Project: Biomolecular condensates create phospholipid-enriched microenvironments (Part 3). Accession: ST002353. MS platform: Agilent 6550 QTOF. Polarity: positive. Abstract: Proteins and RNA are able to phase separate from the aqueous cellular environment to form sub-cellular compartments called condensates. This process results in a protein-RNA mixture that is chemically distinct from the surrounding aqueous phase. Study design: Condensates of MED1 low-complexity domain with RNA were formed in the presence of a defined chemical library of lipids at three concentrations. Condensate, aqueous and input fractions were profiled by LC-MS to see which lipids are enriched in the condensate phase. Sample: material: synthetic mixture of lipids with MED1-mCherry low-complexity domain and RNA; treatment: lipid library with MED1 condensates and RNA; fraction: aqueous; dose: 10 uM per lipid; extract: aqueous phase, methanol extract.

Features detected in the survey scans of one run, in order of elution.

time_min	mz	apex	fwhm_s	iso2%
17.70	62.981	1.0e4	73	-
17.70	289.246	3.2e3	12	-
17.70	321.274	2.4e3	34	-
17.70	370.170	2.1e3	45	-
17.70	230.176	1.9e3	14	-
17.72	349.233	2.8e3	72	-
17.72	111.054	1.9e3	12	-
17.73	299.222	7.6e3	24	-
17.73	314.238	3.2e3	30	-
17.73	259.163	2.7e3	8	-
17.73	155.077	2.7e3	16	-
17.73	198.985	2.6e3	34	-
17.73	327.079	2.4e3	21	-
17.73	391.979	1.8e3	8	-
17.75	133.097	1.1e4	24	-
17.75	208.169	2.7e3	38	-
17.75	185.117	2.6e3	18	-
17.75	182.080	2.0e3	15	-
17.75	197.118	1.7e3	8	-
17.77	264.242	2.5e3	17	-
17.77	343.295	2.4e3	11	-
17.77	353.025	2.3e3	7	-
17.77	272.967	1.9e3	7	-
17.77	331.259	1.9e3	21	-
17.78	338.065	2.6e4	142	-
17.78	280.205	2.5e3	8	-
17.80	717.080	1.3e4	130	-
17.80	285.108	2.9e3	84	-
17.80	443.001	2.5e3	58	-
17.80	327.289	2.4e3	8	-
17.80	355.324	2.1e3	15	-
17.82	485.011	1.1e4	55	-
17.82	228.985	3.9e3	51	-
17.82	313.273	3.5e3	11	-
17.82	583.009	2.8e3	46	-
17.83	313.236	1.4e4	129	-
17.83	559.048	5.6e3	52	-
17.83	323.007	5.2e3	54	-
17.83	254.983	4.3e3	55	-
17.85	226.988	2.8e4	62	-
17.85	128.954	1.2e4	77	-
17.85	253.215	2.6e3	53	-
17.85	486.928	2.5e3	28	-
17.85	365.263	2.5e3	21	-
17.85	303.269	2.1e3	10	-
17.86	241.004	2.7e4	61	-
17.86	270.002	2.4e4	58	-
17.86	120.987	1.1e4	71	-
17.86	153.063	8.1e3	120	-
17.86	598.956	4.3e3	69	-
17.86	404.923	4.2e3	64	-
17.86	205.045	2.4e3	23	-
17.86	442.909	1.9e3	6	-
17.88	147.113	2.7e4	26	-
17.88	403.008	2.4e4	71	-
17.88	76.997	1.6e4	98	-
17.88	159.001	1.4e4	70	-
17.88	449.000	7.8e3	47	-
17.88	256.999	3.9e3	56	-
17.88	254.935	2.4e3	14	-
17.88	129.102	2.3e3	17	-
17.88	349.060	2.1e3	7	-
17.88	276.163	2.1e3	10	-
17.88	292.232	2.0e3	6	-
17.90	381.165	2.0e4	89	-
17.90	395.042	2.0e4	81	-
17.90	501.006	7.9e3	70	-
17.90	360.906	2.8e3	62	-
17.90	464.890	2.4e3	42	-
17.91	105.996	1.4e4	73	-
17.91	429.186	8.8e3	89	-
17.91	259.017	7.9e3	73	-
17.91	493.040	3.8e3	59	-
17.91	257.114	3.7e3	97	-
17.91	434.008	3.3e3	38	-
17.91	321.204	3.2e3	56	-
17.91	223.128	3.2e3	10	-
17.91	386.968	3.1e3	52	-
17.91	148.999	2.6e3	38	-
17.91	366.097	2.5e3	70	-
17.91	207.137	2.1e3	10	-
17.93	515.008	9.8e3	43	-
17.93	352.005	6.4e3	49	-
17.93	341.020	5.0e3	59	-
17.93	189.000	4.6e3	51	-
17.93	576.974	4.6e3	88	-
17.93	266.915	3.7e3	77	-
17.93	469.078	3.4e3	70	-
17.93	308.991	3.4e3	44	-
17.93	183.970	1.9e3	9	-
17.95	284.994	2.1e4	61	-
17.95	369.167	9.8e3	83	-
17.95	463.029	7.8e3	59	-
17.95	339.066	6.4e3	119	-
17.95	292.960	5.0e3	61	-
17.95	300.939	4.8e3	66	-
17.95	227.157	4.4e3	10	-
17.95	219.936	4.2e3	79	-
17.95	451.168	3.1e3	44	-
17.95	363.287	2.7e3	108	-
